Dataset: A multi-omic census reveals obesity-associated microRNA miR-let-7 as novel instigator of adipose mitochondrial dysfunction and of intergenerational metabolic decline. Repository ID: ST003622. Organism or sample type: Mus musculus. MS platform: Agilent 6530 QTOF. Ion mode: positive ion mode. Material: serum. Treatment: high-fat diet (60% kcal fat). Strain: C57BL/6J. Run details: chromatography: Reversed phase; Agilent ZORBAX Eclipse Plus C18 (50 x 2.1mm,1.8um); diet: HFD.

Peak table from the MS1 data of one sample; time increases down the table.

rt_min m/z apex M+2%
8.61 145.078 1.9e3 -
8.61 145.110 1.2e3 -
8.61 501.164 1.1e3 -
8.62 391.284 1.5e3 -
8.62 100.156 1.2e3 -
8.63 983.710 7.2e2 -
8.64 485.191 1.2e3 -
8.64 894.486 7.4e2 -
8.64 455.295 2.0e3 -
8.65 468.416 1.4e3 -
8.65 678.478 7.4e2 -
8.65 342.372 1.3e3 -
8.65 405.301 1.2e3 -
8.65 473.273 7.2e2 -
8.66 459.271 1.1e3 -
8.66 997.691 9.0e2 -
8.66 943.993 1.2e3 -
8.67 276.167 1.5e3 -
8.67 273.170 9.8e2 -
8.67 810.556 6.9e2 -
8.67 284.327 6.8e2 -
8.68 634.879 1.1e3 -
8.68 448.352 8.5e2 -
8.69 391.281 1.4e3 -
8.70 943.985 1.0e3 -
8.70 294.937 9.5e2 -
8.70 242.929 7.2e2 -
8.70 228.267 3.1e3 -
8.71 158.963 1.4e3 -
8.71 147.983 1.3e3 -
8.71 103.131 1.1e3 -
8.71 438.506 9.4e2 -
8.71 257.301 7.5e2 -
8.71 999.698 7.2e2 -
8.72 383.206 1.4e3 -
8.72 195.125 8.2e2 -
8.72 106.952 7.0e2 -
8.72 434.335 3.8e3 -
8.72 422.326 1.8e3 -
8.72 702.866 1.2e3 -
8.73 135.004 7.4e2 -
8.73 407.207 7.2e2 -
8.73 983.719 6.8e2 -
8.73 899.435 1.1e3 -
8.73 368.423 1.0e3 -
8.73 100.184 7.2e2 -
8.73 349.237 6.8e2 -
8.74 1013.674 9.2e2 -
8.74 304.300 8.5e2 -
8.74 408.371 7.5e2 -
8.75 899.446 1.0e3 -
8.75 271.154 7.4e2 -
8.75 448.346 7.3e2 -
8.75 598.629 6.8e2 -
8.75 468.416 2.6e3 -
8.75 261.130 9.9e2 -
8.75 634.448 7.2e2 -
8.76 143.033 1.7e3 -
8.76 702.858 1.1e3 -
8.76 540.445 8.0e2 -
8.76 90.936 7.5e2 -
8.76 452.389 9.2e2 -
8.76 997.691 8.9e2 -
8.76 273.169 7.3e2 -
8.77 228.266 3.7e3 -
8.77 182.189 1.3e3 -
8.77 100.156 1.2e3 -
8.77 178.121 8.2e2 -
8.77 340.358 1.8e3 -
8.77 217.103 1.3e3 -
8.77 352.339 9.5e2 -
8.77 722.504 9.4e2 -
8.78 417.296 1.6e3 -
8.78 663.451 1.0e3 -
8.78 360.339 9.5e2 -
8.79 391.285 1.6e3 -
8.79 456.313 8.5e2 -
8.79 770.855 7.9e2 -
8.80 101.076 3.6e3 -
8.80 228.270 3.4e3 -
8.80 293.177 3.2e3 -
8.80 145.113 1.1e3 -
8.80 182.191 9.7e2 -
8.80 114.065 8.1e2 -
8.81 226.951 4.3e3 -
8.81 455.304 2.0e3 -
8.81 104.106 1.5e3 -
8.81 471.269 9.0e2 -
8.81 407.204 7.0e2 -
8.81 859.610 2.8e3 -
8.81 145.077 2.0e3 -
8.81 195.124 8.6e2 -
8.82 122.053 2.3e3 -
8.82 122.092 1.3e3 -
8.82 894.490 6.9e2 -
8.82 293.174 3.0e3 -
8.82 861.621 7.3e2 -
8.83 147.079 1.1e3 -
8.83 271.152 8.2e2 -
8.83 408.362 6.8e2 -
8.83 859.601 2.8e3 -
8.83 452.517 1.1e3 -
8.85 261.133 1.3e3 -
8.85 983.711 9.3e2 -
8.85 766.525 8.0e2 -
8.85 876.654 7.0e2 -
8.85 434.335 4.0e3 -
8.85 143.032 2.6e3 -
8.85 943.987 1.8e3 -
8.85 121.168 7.9e2 -
8.86 480.233 1.3e3 -
8.86 540.448 7.1e2 -
8.86 448.353 7.0e2 -
8.86 443.307 1.4e3 -
8.86 678.476 7.7e2 -
8.86 392.286 6.9e2 -
8.87 566.891 1.1e3 -
8.87 332.330 8.1e2 -
8.87 838.836 7.8e2 -
8.87 122.095 1.2e3 -
8.87 349.232 1.1e3 -
8.87 480.238 1.1e3 -
8.87 158.154 9.0e2 -
8.87 403.234 8.4e2 -
8.87 452.394 7.7e2 -
8.88 257.305 9.8e2 -
8.88 242.927 9.5e2 -
8.88 766.531 9.3e2 -
8.88 352.339 8.5e2 -
8.88 100.183 7.7e2 -
8.88 294.180 8.3e2 -
8.88 716.550 7.6e2 -
8.89 435.331 9.6e2 -
8.90 459.276 7.8e2 -
8.91 425.209 1.4e3 -
8.91 391.278 1.2e3 -
8.91 403.227 1.0e3 -
8.91 468.407 7.9e2 -
8.91 257.301 9.3e2 -
8.92 114.064 1.1e3 -
8.92 426.309 9.6e2 -
8.92 229.271 9.1e2 -
8.92 406.311 6.9e2 -
8.92 227.125 1.6e3 -
8.92 672.517 1.2e3 -
8.92 114.067 1.1e3 -
8.92 678.468 7.4e2 -
8.92 328.378 6.9e2 -
8.93 391.283 1.4e3 -
8.93 135.001 1.0e3 -
8.93 447.340 2.1e3 -
8.93 628.494 1.3e3 -
8.93 294.936 1.1e3 -
8.94 293.172 3.5e3 -
8.94 810.547 7.3e2 -
8.94 456.305 8.7e2 -
8.95 443.300 1.6e3 -
8.95 405.294 1.4e3 -
8.95 634.870 1.3e3 -
8.95 261.127 1.1e3 -
8.95 195.121 8.6e2 -
8.96 566.883 1.4e3 -
8.96 860.600 2.3e3 -
8.96 459.270 7.9e2 -
8.96 634.446 7.5e2 -
8.96 722.505 7.3e2 -
8.96 1013.663 7.3e2 -
8.97 145.075 1.8e3 -
8.97 362.924 1.8e3 -
8.97 422.322 1.5e3 -
8.97 485.190 1.4e3 -
8.97 391.280 1.3e3 -
8.97 584.466 1.6e3 -
8.97 458.279 1.5e3 -
8.97 999.683 9.2e2 -
8.98 455.303 2.3e3 -
8.98 498.896 1.6e3 -
8.98 368.418 8.4e2 -
8.98 861.602 8.1e2 -
8.98 906.822 7.5e2 -
8.98 448.342 6.7e2 -
8.98 859.597 4.0e3 -
8.98 540.446 1.8e3 -
8.98 545.390 8.1e2 -
8.99 434.330 4.1e3 -
8.99 430.910 1.9e3 -
8.99 217.104 1.5e3 -
8.99 393.297 7.2e2 -
8.99 541.443 7.2e2 -
8.99 446.883 6.9e2 -
8.99 766.512 6.8e2 -
8.99 485.187 1.4e3 -
8.99 383.203 7.2e2 -
8.99 407.205 7.0e2 -
9.00 413.317 2.2e3 -
9.00 702.858 1.2e3 -
9.00 501.372 1.1e3 -
9.01 276.165 1.1e3 -
9.01 150.025 9.9e2 -
9.01 497.422 7.5e2 -
